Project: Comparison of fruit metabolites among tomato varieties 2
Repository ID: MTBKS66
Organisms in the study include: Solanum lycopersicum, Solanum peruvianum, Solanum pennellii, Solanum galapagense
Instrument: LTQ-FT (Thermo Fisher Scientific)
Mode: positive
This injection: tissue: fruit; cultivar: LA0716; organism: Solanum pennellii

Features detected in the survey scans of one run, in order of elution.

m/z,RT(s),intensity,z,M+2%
1048.571,2659,2.1e4,-,-
492.303,2659,1.8e4,-,-
931.572,2659,1.6e4,-,-
967.578,2659,1.1e4,-,-
850.328,2661,1.6e4,-,-
952.591,2662,3.8e4,-,-
506.335,2662,2.5e4,-,-
966.576,2664,1.4e4,-,-
898.613,2664,1.3e4,-,-
744.557,2666,2.8e4,-,-
470.359,2666,1.6e4,-,-
1123.643,2666,1.4e4,-,-
308.001,2668,2.3e4,-,-
811.922,2668,2.0e4,-,-
682.405,2672,6.7e4,1,-
485.313,2672,5.3e4,-,-
308.001,2673,2.4e4,-,-
377.037,2673,1.7e4,-,-
1123.687,2676,7.2e4,-,-
609.271,2676,6.5e4,-,-
506.298,2676,4.5e4,-,-
731.408,2676,2.2e4,-,-
698.711,2676,2.2e4,3,-
968.610,2676,2.2e4,-,-
695.468,2676,1.3e4,-,-
1140.664,2678,3.3e4,-,-
854.588,2678,3.1e4,-,-
980.590,2678,2.7e4,1,-
471.260,2680,4.1e4,-,-
786.499,2682,4.7e4,1,-
309.999,2682,2.3e4,-,-
373.223,2682,2.0e4,-,-
810.564,2686,6.1e4,1,-
952.594,2686,2.6e4,-,-
1119.743,2688,1.8e4,-,-
327.272,2688,1.3e4,-,-
699.378,2688,1.3e4,-,-
522.358,2690,2.0e4,-,-
325.322,2690,1.7e4,-,-
377.043,2692,9.7e4,1,98
1124.691,2692,4.9e4,-,-
716.526,2692,1.9e4,-,-
766.541,2693,9.1e4,1,-
318.663,2693,3.4e4,-,-
1048.066,2693,2.8e4,-,-
973.569,2695,1.3e4,-,-
739.397,2697,3.9e4,2,-
493.323,2697,3.5e4,-,-
382.031,2697,2.0e4,-,-
787.471,2697,2.0e4,-,-
388.243,2698,1.5e5,-,-
968.563,2698,1.3e5,2,-
731.412,2698,1.0e5,2,-
387.234,2698,8.6e4,-,-
497.275,2698,3.2e4,-,-
696.424,2698,2.1e4,-,-
514.781,2698,2.1e4,-,-
1084.531,2698,1.8e4,-,-
545.345,2698,1.4e4,-,-
931.577,2700,7.9e4,1,-
499.331,2700,3.6e4,-,-
723.424,2700,3.3e4,2,-
861.534,2700,1.9e4,-,-
475.302,2700,1.7e4,-,-
968.541,2700,1.4e4,-,-
1083.556,2702,3.4e4,-,-
716.530,2702,1.5e4,-,-
380.035,2703,1.5e5,-,-
457.290,2703,1.5e5,1,-
379.041,2705,8.0e4,-,-
743.442,2705,2.8e4,1,-
379.039,2707,8.5e4,-,-
506.334,2707,4.5e4,-,-
428.268,2707,4.1e4,-,-
678.480,2707,3.4e4,-,-
318.664,2707,3.3e4,-,-
1048.073,2707,2.5e4,-,-
634.459,2707,2.2e4,-,-
308.002,2707,2.2e4,-,-
736.530,2707,1.3e4,-,-
471.298,2709,1.1e5,-,-
987.492,2711,2.9e4,-,-
609.301,2711,2.3e4,-,-
513.253,2713,3.2e4,-,-
1198.739,2713,2.1e4,-,-
1441.882,2713,2.0e4,-,-
966.514,2713,1.9e4,1,-
913.548,2715,1.1e5,1,-
559.367,2715,9.8e4,1,-
285.135,2715,6.7e4,-,-
369.230,2715,6.2e4,-,-
913.527,2715,5.6e4,1,-
1440.935,2715,4.5e4,1,-
980.612,2715,4.5e4,-,-
1206.186,2715,3.9e4,-,-
978.054,2715,2.5e4,2,-
576.382,2715,2.1e4,-,-
559.358,2715,2.0e4,-,-
980.585,2715,1.7e4,-,-
756.552,2715,1.5e4,-,-
